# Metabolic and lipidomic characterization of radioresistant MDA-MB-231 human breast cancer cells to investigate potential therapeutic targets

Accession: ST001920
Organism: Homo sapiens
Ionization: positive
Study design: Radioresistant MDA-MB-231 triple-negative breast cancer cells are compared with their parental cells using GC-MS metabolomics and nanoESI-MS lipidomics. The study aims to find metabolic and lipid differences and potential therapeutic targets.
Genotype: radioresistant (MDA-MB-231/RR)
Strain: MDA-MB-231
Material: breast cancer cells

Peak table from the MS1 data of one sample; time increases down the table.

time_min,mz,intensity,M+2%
1.03,707.4,2.4e4,-
1.03,827.0,2.3e4,-
1.03,778.3,2.0e4,-
1.03,523.2,2.0e4,-
1.03,895.7,3.2e4,-
1.03,798.1,2.5e4,-
1.03,783.5,2.3e4,-
1.03,792.3,2.2e4,-
1.03,616.8,2.2e4,-
1.03,595.9,3.2e4,-
1.03,821.2,3.1e4,-
1.03,806.0,2.6e4,-
1.03,811.8,2.4e4,-
1.03,812.6,2.3e4,-
1.03,823.4,2.2e4,-
1.03,793.0,2.2e4,-
1.03,824.4,2.2e4,-
1.03,750.4,1.9e4,-
1.03,563.0,3.8e4,-
1.03,734.8,3.1e4,-
1.03,733.6,3.1e4,-
1.03,805.5,2.6e4,-
1.03,607.0,2.4e4,-
1.03,670.9,2.3e4,-
1.03,609.7,3.2e4,-
1.03,721.1,2.8e4,-
1.03,896.9,2.7e4,-
1.03,796.7,2.7e4,-
1.03,805.8,2.2e4,-
1.03,840.9,2.0e4,-
1.04,785.2,3.5e4,-
1.04,747.4,2.4e4,-
1.04,537.3,2.2e4,-
1.04,784.6,4.0e4,-
1.04,578.4,3.7e4,-
1.04,832.0,3.0e4,-
1.04,1033.5,2.6e4,-
1.04,576.4,2.2e4,-
1.04,828.6,2.1e4,-
1.04,791.3,2.0e4,-
1.04,762.4,4.1e4,-
1.04,768.5,3.2e4,-
1.04,706.5,2.4e4,-
1.04,808.9,2.3e4,-
1.04,643.1,2.2e4,-
1.04,563.9,2.0e4,-
1.04,759.8,4.1e4,-
1.04,1035.2,2.3e4,-
1.04,793.4,2.2e4,-
1.04,812.2,2.1e4,-
1.04,617.1,2.1e4,-
1.04,808.2,2.0e4,-
1.04,601.0,2.0e4,-
1.04,1035.9,3.0e4,-
1.04,730.5,2.6e4,-
1.04,721.4,2.4e4,-
1.04,822.5,2.1e4,-
1.04,640.2,2.0e4,-
1.05,504.7,2.0e4,-
1.05,641.0,3.0e4,-
1.05,790.8,2.8e4,-
1.05,836.0,2.0e4,-
1.05,508.7,3.8e4,-
1.05,746.4,3.3e4,-
1.05,1034.5,2.7e4,-
1.05,809.2,2.3e4,-
1.05,792.4,2.0e4,-
1.05,594.5,4.0e4,-
1.05,608.6,3.6e4,-
1.05,608.1,3.6e4,-
1.05,985.3,3.4e4,-
1.05,609.9,3.0e4,-
1.05,626.8,2.9e4,-
1.05,687.2,2.2e4,-
1.05,606.9,2.1e4,-
1.05,799.7,3.4e4,-
1.05,1034.0,2.6e4,-
1.05,504.5,2.4e4,-
1.05,821.5,2.4e4,-
1.05,813.9,2.0e4,-
1.06,532.2,3.6e4,-
1.06,814.9,3.2e4,-
1.06,576.3,3.1e4,-
1.06,612.1,2.8e4,-
1.06,625.1,2.5e4,-
1.06,577.4,2.5e4,-
1.06,825.8,2.2e4,-
1.06,776.8,2.7e4,-
1.06,823.1,2.6e4,-
1.06,795.7,2.4e4,-
1.06,615.1,2.1e4,-
1.06,640.6,2.1e4,-
1.06,614.5,2.0e4,-
1.06,895.3,3.1e4,-
1.06,1041.0,2.7e4,-
1.06,811.5,2.2e4,-
1.06,584.3,2.2e4,-
1.06,769.4,2.2e4,-
1.06,747.1,2.1e4,-
1.06,1057.1,2.0e4,-
1.06,775.7,2.7e4,-
1.06,823.7,2.4e4,-
1.06,580.0,2.3e4,-
1.06,791.3,2.2e4,-
1.06,612.6,2.2e4,-
1.06,894.9,2.5e4,-
1.06,706.5,2.5e4,-
1.06,586.8,2.4e4,-
1.06,670.9,2.1e4,-
1.07,804.7,4.2e4,-
1.07,585.4,3.7e4,-
1.07,586.2,3.4e4,-
1.07,576.8,3.3e4,-
1.07,744.5,2.7e4,-
1.07,612.9,2.6e4,-
1.07,734.2,2.5e4,-
1.07,746.3,2.3e4,-
1.07,1033.1,2.2e4,-
1.07,532.5,2.1e4,-
1.07,680.1,2.1e4,-
1.07,1085.3,1.9e4,-
1.07,1035.7,3.9e4,-
1.07,810.4,2.9e4,-
1.07,686.0,2.2e4,-
1.07,1033.3,2.0e4,-
1.07,898.3,1.9e4,-
1.07,1015.1,3.9e4,-
1.07,985.4,3.5e4,-
1.07,687.6,2.2e4,-
1.07,1056.2,2.1e4,-
1.07,1069.3,2.0e4,-
1.07,677.3,1.9e4,-
1.07,563.3,4.1e4,-
1.07,684.1,3.3e4,-
1.07,832.8,3.1e4,-
1.07,703.5,2.9e4,-
1.07,522.8,2.4e4,-
1.07,596.9,2.2e4,-
1.07,685.5,2.1e4,-
1.07,613.8,2.1e4,-
1.07,622.7,2.1e4,-
1.07,623.2,2.0e4,-
1.07,784.6,3.8e4,-
1.07,783.7,2.4e4,-
1.07,1042.4,2.2e4,-
1.07,777.4,2.0e4,-
1.07,817.6,2.0e4,-
1.08,532.2,4.1e4,-
1.08,598.4,2.3e4,-
1.08,835.2,2.1e4,-
1.08,584.8,4.1e4,-
1.08,703.4,3.4e4,-
1.08,808.6,3.1e4,-
1.08,592.6,3.1e4,-
1.08,793.2,2.3e4,-
1.08,686.2,2.3e4,-
1.08,565.1,2.1e4,-
1.08,609.4,3.6e4,-
1.08,733.8,2.7e4,-
1.08,1071.8,2.1e4,-
1.08,836.7,2.0e4,-
1.08,611.1,3.8e4,-
1.08,782.7,3.5e4,-
1.08,815.2,3.5e4,-
1.08,596.1,3.5e4,-
1.08,703.5,3.0e4,-
1.08,1039.3,2.6e4,-
1.08,777.1,2.5e4,-
1.08,796.5,2.5e4,-
1.08,562.6,2.2e4,-
1.08,1037.7,2.2e4,-
1.08,1019.8,2.0e4,-
1.08,1007.3,2.0e4,-
1.09,1035.4,3.1e4,-
1.09,772.5,2.8e4,-
1.09,825.0,2.8e4,-
1.09,758.4,3.7e4,-
1.09,733.5,3.1e4,-
1.09,774.5,3.0e4,-
1.09,821.8,2.6e4,-
1.09,794.4,2.4e4,-
1.09,564.1,2.2e4,-
1.09,816.6,3.5e4,-
1.09,774.9,3.2e4,-
1.09,832.3,2.8e4,-
1.09,821.0,2.8e4,-
1.09,824.8,2.6e4,-
1.09,808.3,2.1e4,-
1.09,757.9,2.0e4,-
1.09,781.3,2.0e4,-
1.09,734.5,4.0e4,-
1.09,586.2,2.8e4,-
1.09,783.4,2.5e4,-
1.09,609.1,3.5e4,-
1.09,833.4,2.6e4,-
1.09,606.6,2.6e4,-
1.09,813.4,2.2e4,-
1.09,835.4,2.1e4,-
1.09,630.8,2.0e4,-
1.09,1112.8,1.9e4,-
1.10,832.9,2.8e4,-
1.10,1034.8,2.7e4,-
1.10,688.2,2.4e4,-
1.10,579.4,2.4e4,-
1.10,1041.8,2.2e4,-
1.10,687.0,1.9e4,-
1.10,610.9,4.0e4,-
1.10,578.0,3.6e4,-
1.10,562.9,3.4e4,-
1.10,1035.9,3.3e4,-
1.10,608.8,3.1e4,-
1.10,585.8,3.0e4,-
1.10,583.3,2.3e4,-
1.10,590.9,2.2e4,-
1.10,599.0,2.6e4,-
1.10,797.9,2.4e4,-
1.10,897.4,2.4e4,-
1.10,594.8,4.2e4,-
1.10,746.5,3.5e4,-
1.10,796.4,3.0e4,-
1.10,773.1,2.3e4,-
1.10,718.5,2.2e4,-
1.10,676.1,2.1e4,-
1.10,987.4,2.0e4,-
1.10,703.8,2.0e4,-
1.10,768.4,3.8e4,-
1.10,816.1,3.8e4,-
1.10,613.2,2.2e4,-
1.10,766.3,2.1e4,-
1.10,1072.2,2.0e4,-
1.10,616.6,2.0e4,-
1.11,834.8,2.6e4,-
1.11,1008.2,2.1e4,-
1.11,821.1,3.7e4,-
1.11,798.5,3.5e4,-
1.11,612.9,2.5e4,-
1.11,823.3,2.5e4,-
1.11,735.6,2.4e4,-
1.11,807.8,2.2e4,-
1.11,744.2,2.1e4,-
1.11,580.0,2.1e4,-
1.11,676.1,2.1e4,-
1.11,894.2,2.1e4,-
1.11,614.3,2.0e4,-
1.11,783.1,2.2e4,-
1.11,705.4,2.2e4,-
1.11,794.4,2.1e4,-
1.11,783.8,2.1e4,-
1.11,762.6,4.2e4,-
1.11,986.3,3.5e4,-
1.11,591.0,2.1e4,-
1.11,813.5,2.1e4,-
1.11,748.2,2.6e4,-
1.11,611.7,2.2e4,-
1.11,777.1,2.2e4,-
1.11,836.2,2.2e4,-
1.11,831.3,2.2e4,-
1.11,825.9,2.1e4,-
1.12,832.3,3.1e4,-
1.12,1009.9,3.1e4,-
1.12,796.6,3.0e4,-
1.12,1037.4,2.6e4,-
1.12,772.8,2.5e4,-
1.12,747.6,2.3e4,-
1.12,523.0,2.0e4,-
1.12,814.6,3.1e4,-
1.12,1033.6,3.0e4,-
1.12,1055.7,2.0e4,-
1.12,590.6,2.0e4,-
1.12,734.5,3.7e4,-
1.12,758.4,3.4e4,-
1.12,782.6,3.4e4,-
1.12,592.7,3.2e4,-
1.12,834.2,2.3e4,-
1.12,777.3,2.2e4,-
1.12,811.1,2.0e4,-
1.12,746.5,4.2e4,-
1.12,752.4,2.3e4,-
1.12,617.1,2.2e4,-
1.12,1039.1,2.2e4,-
1.12,686.9,2.5e4,-
1.12,615.1,2.2e4,-
1.12,537.1,2.2e4,-
1.12,625.9,2.1e4,-
1.12,766.4,2.0e4,-
1.13,576.8,3.6e4,-
1.13,625.1,2.8e4,-
1.13,1168.3,2.4e4,-
1.13,773.3,2.2e4,-
1.13,598.5,2.0e4,-
1.13,608.5,3.2e4,-
1.13,652.2,2.8e4,-
1.13,809.1,2.2e4,-
1.13,719.2,2.0e4,-
1.13,1072.8,2.2e4,-
1.13,1168.6,2.2e4,-
1.13,778.3,2.0e4,-
1.13,808.6,3.2e4,-
1.13,721.4,3.0e4,-
1.13,584.6,2.8e4,-
1.13,718.3,2.3e4,-
1.13,598.9,2.0e4,-
1.13,611.1,3.7e4,-
1.13,810.6,3.2e4,-
1.13,986.4,3.0e4,-
1.13,797.8,2.7e4,-
1.13,586.1,2.6e4,-
1.13,770.5,2.5e4,-
1.13,808.8,2.3e4,-
1.14,799.7,3.7e4,-
1.14,626.4,2.1e4,-
1.14,831.0,2.0e4,-
1.14,984.9,2.1e4,-
1.14,671.2,2.1e4,-
1.14,812.5,2.0e4,-
1.14,532.1,3.8e4,-
1.14,608.5,3.3e4,-
1.14,985.5,3.2e4,-
1.14,776.2,3.1e4,-
1.14,896.1,3.1e4,-
1.14,627.1,2.6e4,-
1.14,1037.7,2.2e4,-
1.14,607.6,2.2e4,-
1.14,671.5,2.0e4,-
1.14,1082.2,2.0e4,-
1.14,1036.3,3.4e4,-
1.14,609.5,2.9e4,-
1.14,615.0,2.7e4,-
1.14,843.0,2.9e4,-
1.14,772.4,2.8e4,-
1.14,811.5,2.5e4,-
1.14,748.3,2.2e4,-
1.14,843.0,2.0e4,-
1.15,592.9,3.6e4,-
1.15,813.6,2.3e4,-
1.15,1062.4,2.2e4,-
1.15,811.1,2.2e4,-
1.15,748.5,2.0e4,-
1.15,693.1,2.0e4,-
1.15,1084.3,2.3e4,-
1.15,641.9,2.1e4,-
1.15,575.9,2.1e4,-
1.15,583.0,2.0e4,-
1.15,730.7,2.5e4,-
1.15,782.6,3.5e4,-
1.15,823.7,2.1e4,-
1.15,987.5,2.1e4,-
1.15,752.4,2.0e4,-
1.15,676.8,2.3e4,-
1.15,721.1,2.2e4,-
1.15,835.9,2.1e4,-
1.15,823.9,2.0e4,-
1.16,1008.8,3.7e4,-
1.16,608.3,3.0e4,-
1.16,576.4,2.9e4,-
1.16,532.3,2.5e4,-
1.16,776.5,2.5e4,-
1.16,591.7,2.2e4,-
1.16,684.4,2.1e4,-
1.16,507.7,4.1e4,-
1.16,818.0,3.2e4,-
1.16,762.9,2.7e4,-
1.16,798.1,2.4e4,-
1.16,687.1,2.4e4,-
1.16,576.2,2.4e4,-
1.16,586.5,2.1e4,-
1.16,1169.4,2.0e4,-
1.16,808.6,3.1e4,-
1.16,822.5,2.5e4,-
1.16,744.5,2.4e4,-
1.16,1042.3,2.4e4,-
1.16,687.7,2.2e4,-
1.16,707.5,2.0e4,-
1.16,537.1,2.1e4,-
1.17,685.7,2.5e4,-
1.17,919.8,2.3e4,-
1.17,624.1,2.2e4,-
1.17,820.7,3.6e4,-
1.17,768.5,3.3e4,-
1.17,774.7,2.8e4,-
1.17,706.5,2.4e4,-
1.17,685.9,2.3e4,-
1.17,776.0,2.2e4,-
1.17,794.7,2.1e4,-
1.17,838.3,2.1e4,-
1.17,641.2,2.3e4,-
1.17,612.1,3.2e4,-
1.17,810.7,3.0e4,-
1.17,810.3,3.0e4,-
1.17,720.0,2.8e4,-
1.17,600.5,2.3e4,-
1.17,814.6,2.9e4,-
1.17,834.7,2.4e4,-
1.17,1039.4,2.3e4,-
1.17,778.5,2.1e4,-
1.17,747.2,2.0e4,-
1.17,522.4,2.0e4,-
1.17,792.1,2.0e4,-
1.17,590.5,2.0e4,-
1.18,800.0,3.4e4,-
